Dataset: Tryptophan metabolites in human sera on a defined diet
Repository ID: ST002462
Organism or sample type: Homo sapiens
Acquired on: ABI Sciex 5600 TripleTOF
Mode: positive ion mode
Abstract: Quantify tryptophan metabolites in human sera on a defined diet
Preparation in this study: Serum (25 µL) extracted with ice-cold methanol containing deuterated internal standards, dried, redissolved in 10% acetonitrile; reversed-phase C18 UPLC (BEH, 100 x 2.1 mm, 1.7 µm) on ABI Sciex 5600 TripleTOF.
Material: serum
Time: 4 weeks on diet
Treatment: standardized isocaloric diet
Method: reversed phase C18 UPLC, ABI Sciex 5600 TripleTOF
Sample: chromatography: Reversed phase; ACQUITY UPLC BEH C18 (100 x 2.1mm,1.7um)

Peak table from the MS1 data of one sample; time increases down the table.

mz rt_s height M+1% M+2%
125.106 1053 2.0e2 - -
143.121 1053 1.9e2 - -
257.204 1053 1.9e2 - -
123.128 1053 1.7e2 - -
367.220 1053 1.5e2 - -
81.076 1053 1.0e2 - -
401.391 1053 9.7e1 - -
325.200 1053 8.5e1 - -
369.238 1053 8.4e1 - -
384.795 1058 2.0e2 - -
130.062 1058 1.9e2 - -
301.275 1058 1.9e2 - -
407.399 1058 1.5e2 - -
199.118 1058 1.4e2 - -
418.301 1058 1.3e2 - -
197.173 1058 8.8e1 - -
227.226 1058 8.3e1 - -
419.304 1058 7.4e1 - -
475.435 1060 3.3e2 - -
395.374 1060 1.4e2 - -
425.417 1060 1.4e2 - -
433.382 1063 3.0e2 - -
402.823 1063 2.7e2 58 -
442.356 1063 1.9e2 - -
394.308 1063 1.9e2 - -
255.226 1063 1.5e2 - -
188.073 1063 1.2e2 - -
385.386 1063 1.2e2 - -
389.387 1063 1.1e2 - -
237.137 1063 9.9e1 - -
179.161 1063 9.4e1 - -
323.186 1063 9.0e1 - -
157.099 1063 7.1e1 - -
124.098 1065 6.8e2 - -
478.389 1065 5.9e2 29 -
108.090 1065 5.6e2 - -
217.129 1065 5.3e2 - -
239.263 1065 4.6e2 - -
236.193 1065 3.6e2 - -
337.207 1065 3.5e2 - -
384.792 1065 3.3e2 50 -
450.352 1065 3.3e2 - -
341.135 1065 3.2e2 - -
283.206 1065 3.1e2 - -
167.087 1065 2.9e2 - -
365.312 1065 2.8e2 - -
136.125 1065 2.7e2 - -
234.117 1065 2.5e2 - -
319.230 1065 2.5e2 - -
245.108 1065 2.2e2 - -
329.307 1065 2.0e2 - -
185.135 1065 2.0e2 - -
126.973 1065 2.0e2 - -
303.252 1065 1.9e2 - -
383.337 1065 1.9e2 - -
476.371 1065 1.9e2 - -
251.155 1065 1.9e2 - -
179.124 1065 1.9e2 - -
229.169 1065 1.8e2 - -
349.326 1065 1.8e2 - -
373.315 1065 1.8e2 - -
405.381 1065 1.8e2 - -
479.464 1065 1.6e2 - -
164.160 1065 1.5e2 - -
253.170 1065 1.4e2 - -
425.333 1065 1.3e2 - -
390.824 1065 1.3e2 - -
371.272 1065 1.2e2 - -
194.138 1065 1.2e2 - -
253.208 1065 1.2e2 - -
99.977 1065 1.2e2 - -
446.428 1065 1.2e2 - -
239.183 1065 1.1e2 - -
158.977 1065 1.1e2 - -
368.345 1065 1.1e2 - -
96.969 1065 1.1e2 - -
341.197 1065 1.0e2 - -
351.219 1065 8.9e1 - -
265.283 1067 7.6e2 21 -
416.327 1067 2.5e2 - -
381.399 1067 1.6e2 - -
435.400 1067 1.2e2 - -
370.858 1067 1.2e2 - -
301.111 1067 1.1e2 - -
94.072 1067 1.0e2 - -
407.360 1067 1.0e2 - -
115.104 1067 8.2e1 - -
61.011 1067 7.2e1 - -
129.065 1067 6.7e1 - -
102.136 1067 6.5e1 - -
88.119 1067 6.0e1 - -
145.967 1067 5.5e1 - -
304.296 1070 4.2e2 - -
341.347 1070 1.9e2 - -
393.256 1070 1.6e2 - -
483.428 1070 1.5e2 - -
417.352 1070 1.5e2 - -
445.384 1070 9.9e1 - -
229.241 1072 1.9e2 - -
379.363 1072 1.8e2 - -
398.306 1072 8.4e1 - -
242.312 1074 1.1e2 - -
377.308 1076 9.0e1 - -
366.278 1076 8.9e1 - -
271.182 1076 5.5e1 - -
269.257 1079 6.4e2 - -
235.195 1079 5.3e2 - -
361.209 1079 4.2e2 - -
239.115 1079 3.9e2 - -
493.448 1079 3.9e2 - -
343.239 1079 3.8e2 - -
223.193 1079 2.8e2 - -
207.160 1079 2.6e2 - -
167.124 1079 2.6e2 - -
193.142 1079 2.3e2 - -
161.148 1079 1.7e2 - -
137.146 1079 1.6e2 - -
279.126 1079 1.6e2 - -
403.370 1079 1.4e2 - -
251.210 1079 1.3e2 - -
121.112 1079 1.3e2 - -
181.141 1079 1.3e2 - -
153.106 1079 1.3e2 - -
84.052 1079 1.2e2 - -
221.142 1079 1.1e2 - -
163.127 1079 9.2e1 - -
193.180 1079 9.2e1 - -
181.176 1079 8.9e1 - -
52.021 1081 5.5e2 - -
221.177 1081 4.0e2 - -
54.035 1081 2.2e2 - -
372.217 1081 1.6e2 - -
257.202 1081 1.1e2 - -
187.079 1081 1.0e2 - -
327.241 1081 9.6e1 - -
67.046 1081 6.9e1 - -
457.405 1083 6.3e2 - -
475.438 1083 4.2e2 - -
479.459 1083 3.2e2 - -
369.345 1083 2.7e2 - -
492.434 1083 2.4e2 - -
477.446 1083 1.8e2 - -
421.379 1083 1.7e2 - -
268.136 1083 8.9e1 - -
354.345 1086 3.2e2 - -
385.354 1086 2.9e2 - -
395.347 1086 1.9e2 - -
299.292 1086 1.2e2 - -
366.348 1086 7.1e1 - -
177.145 1088 6.7e2 - -
214.203 1088 4.7e2 - -
230.201 1088 3.1e2 - -
465.400 1088 2.9e2 - -
445.381 1088 2.6e2 - -
197.174 1088 2.2e2 - -
389.312 1088 2.1e2 - -
348.327 1088 1.9e2 - -
212.188 1088 1.8e2 - -
468.431 1088 1.8e2 - -
364.323 1088 1.8e2 - -
479.393 1088 1.7e2 - -
280.191 1088 1.7e2 - -
213.171 1088 1.5e2 - -
195.159 1088 1.1e2 - -
267.152 1088 1.0e2 - -
477.372 1088 1.0e2 - -
417.419 1088 9.5e1 - -
194.137 1088 8.6e1 - -
251.227 1088 7.9e1 - -
496.481 1090 1.8e2 - -
390.819 1090 1.0e2 - -
379.798 1090 8.2e1 - -
158.977 1090 7.4e1 - -
400.814 1093 6.3e2 - -
338.382 1093 5.4e2 29 -
401.814 1093 3.7e2 52 -
301.178 1093 2.0e2 - -
479.451 1093 1.4e2 - -
464.369 1093 7.0e1 - -
240.268 1093 4.6e1 - -
383.836 1095 3.2e2 73 -
381.416 1095 1.9e2 - -
421.375 1095 1.6e2 - -
323.303 1095 1.0e2 - -
355.112 1095 6.1e1 - -
265.302 1097 7.2e2 - -
381.297 1097 5.3e2 42 -
447.391 1097 5.3e2 32 -
430.360 1097 5.2e2 - -
256.292 1097 5.2e2 23 -
467.420 1097 4.7e2 - -
315.292 1097 4.2e2 50 -
378.797 1097 3.7e2 - -
482.096 1097 3.6e2 73 -
363.320 1097 3.5e2 53 -
301.276 1097 3.1e2 - -
379.298 1097 3.1e2 - -
236.263 1097 1.9e2 - -
373.310 1097 1.8e2 - -
350.294 1097 1.8e2 - -
457.347 1097 1.0e2 - -
451.433 1099 1.5e2 - -
319.300 1099 1.1e2 - -
465.405 1102 4.2e2 - -
401.316 1102 3.6e2 - -
351.345 1102 1.4e2 - -
431.406 1102 1.3e2 - -
395.375 1102 9.8e1 - -
179.162 1106 7.2e2 - -
97.109 1106 7.1e2 - -
199.190 1106 7.0e2 - -
171.155 1106 7.0e2 11 -
319.231 1106 6.1e2 - -
165.144 1106 5.4e2 - -
153.178 1106 5.1e2 - -
379.326 1106 5.1e2 - -
175.166 1106 4.7e2 - -
169.139 1106 4.6e2 - -
221.250 1106 4.4e2 - -
157.137 1106 4.2e2 - -
179.198 1106 4.2e2 - -
385.389 1106 4.0e2 - -
167.160 1106 4.0e2 - -
299.294 1106 3.7e2 24 -
181.177 1106 3.7e2 - -
161.149 1106 3.7e2 - -
153.142 1106 3.7e2 - -
342.745 1106 3.6e2 - -
163.165 1106 3.6e2 - -
226.210 1106 3.6e2 - -
143.120 1106 3.5e2 - -
349.225 1106 3.4e2 19 -
239.226 1106 3.2e2 - -
165.179 1106 3.2e2 - -
189.184 1106 3.0e2 - -
149.147 1106 2.9e2 - -
221.215 1106 2.8e2 - -
83.091 1106 2.7e2 - -
109.110 1106 2.7e2 - -
137.145 1106 2.5e2 - -
135.130 1106 2.4e2 - -
275.195 1106 2.4e2 - -
334.200 1106 2.3e2 - -
147.130 1106 2.3e2 - -
121.112 1106 2.3e2 - -
155.122 1106 2.3e2 - -
95.093 1106 2.2e2 - -
139.124 1106 2.1e2 - -
197.210 1106 1.9e2 - -
151.162 1106 1.9e2 - -
382.297 1106 1.9e2 - -
308.284 1106 1.9e2 - -
167.195 1106 1.9e2 - -
322.802 1106 1.9e2 - -
219.233 1106 1.8e2 - -
123.127 1106 1.8e2 - -
335.205 1106 1.5e2 - -
183.194 1106 1.5e2 - -
129.102 1106 1.4e2 - -
203.201 1106 1.3e2 - -
323.185 1106 1.2e2 - -
137.109 1106 1.1e2 - -
413.233 1106 1.1e2 - -
381.393 1106 1.1e2 - -
123.091 1106 9.6e1 - -
267.152 1106 9.4e1 - -
181.141 1106 8.7e1 - -
183.156 1109 8.0e2 - -
322.304 1109 5.7e2 - -
341.198 1109 1.8e2 - -
352.213 1109 1.8e2 - -
339.383 1109 1.1e2 - -
84.051 1109 7.3e1 - -
56.015 1109 5.9e1 - -
400.369 1111 1.2e2 - -
327.117 1111 1.2e2 - -
417.423 1113 3.4e2 - -
475.438 1116 2.7e2 - -
473.413 1116 2.5e2 - -
385.359 1116 1.8e2 - -
477.454 1116 1.7e2 - -
490.424 1116 1.7e2 - -
469.425 1116 1.7e2 - -
367.342 1116 1.6e2 - -
397.382 1116 1.2e2 - -
199.116 1116 1.2e2 - -
346.337 1116 9.1e1 - -
366.416 1118 6.3e2 28 -
384.342 1118 2.4e2 - -
421.383 1118 1.7e2 - -
351.219 1118 8.1e1 - -
329.310 1118 7.8e1 - -
284.329 1120 1.6e2 - -
295.186 1120 1.6e2 - -
327.239 1120 1.3e2 - -
211.134 1120 1.1e2 - -
179.124 1120 9.9e1 - -
223.122 1120 8.9e1 - -
158.170 1120 7.5e1 - -
167.124 1120 6.1e1 - -
418.303 1120 5.3e1 - -
343.237 1122 1.6e2 - -
401.355 1122 1.4e2 - -
413.373 1122 1.2e2 - -
316.216 1122 6.7e1 - -
305.192 1125 4.2e2 - -
495.467 1125 3.9e2 - -
496.472 1125 2.4e2 - -
283.204 1125 1.8e2 - -
419.291 1125 1.7e2 - -
433.421 1125 1.7e2 - -
464.368 1125 1.4e2 - -
461.385 1125 1.3e2 - -
336.319 1125 1.2e2 - -
370.857 1125 1.2e2 - -
215.149 1125 1.1e2 - -
253.208 1125 1.1e2 - -
423.816 1125 1.1e2 - -
269.169 1125 8.8e1 - -
237.139 1125 8.7e1 - -
227.224 1125 7.3e1 - -
271.145 1125 7.2e1 - -
171.157 1125 7.0e1 - -
309.205 1125 5.1e1 - -
401.817 1127 1.7e2 - -
420.299 1127 1.3e2 - -
283.295 1127 1.3e2 - -
350.838 1127 1.1e2 - -
366.184 1127 1.1e2 - -
433.386 1127 1.0e2 - -
368.344 1127 9.5e1 - -
311.183 1127 9.5e1 - -
331.248 1127 9.5e1 - -
403.405 1127 9.3e1 - -
388.303 1127 8.1e1 - -
123.092 1127 7.6e1 - -
375.333 1127 6.6e1 - -
245.254 1129 3.5e2 - -
367.380 1129 3.4e2 31 -
383.339 1129 3.1e2 - -
205.108 1129 2.9e2 - -
447.438 1129 2.3e2 - -
241.278 1129 2.2e2 - -
431.403 1129 2.1e2 - -
257.205 1129 1.7e2 - -
249.211 1129 1.7e2 - -
355.152 1129 1.6e2 - -
273.199 1129 1.6e2 - -
403.316 1129 1.5e2 - -
303.258 1129 1.5e2 - -
293.242 1129 1.4e2 - -
242.308 1129 1.4e2 - -
150.041 1129 9.7e1 - -
291.190 1129 8.5e1 - -
369.231 1129 8.0e1 - -
302.178 1129 7.2e1 - -
53.016 1132 4.2e2 - -
114.101 1132 3.3e2 - -
150.142 1132 3.1e2 - -
422.810 1132 2.7e2 - -
429.295 1132 1.4e2 - -
359.338 1132 1.4e2 - -
277.249 1132 1.0e2 - -
226.977 1132 1.0e2 - -
327.118 1132 9.6e1 - -
402.355 1132 9.1e1 - -
372.360 1132 8.4e1 - -
400.316 1132 8.3e1 - -
111.126 1132 8.1e1 - -
213.133 1132 6.9e1 - -
153.142 1132 6.5e1 - -
391.803 1134 3.7e2 - -
277.244 1134 3.0e2 - -
386.303 1134 3.0e2 - -
350.336 1134 2.9e2 - -
475.432 1134 2.7e2 - -
394.311 1134 2.5e2 - -
381.291 1134 2.4e2 - -
251.154 1134 2.4e2 - -
359.194 1134 2.1e2 - -
424.324 1134 2.0e2 - -
317.143 1134 2.0e2 - -
317.261 1134 2.0e2 - -
309.240 1134 1.9e2 - -
349.327 1134 1.8e2 - -
310.273 1134 1.7e2 - -
381.398 1134 1.6e2 - -
178.177 1134 1.4e2 - -
368.230 1134 1.4e2 - -
181.103 1134 9.3e1 - -
353.238 1134 7.8e1 - -
441.351 1136 4.6e2 - -
436.396 1136 2.9e2 - -
487.422 1136 2.4e2 - -
423.821 1136 1.7e2 - -
367.346 1136 1.7e2 - -
429.377 1136 1.4e2 - -
315.211 1136 1.4e2 - -
395.378 1136 1.3e2 - -
371.146 1136 1.3e2 - -
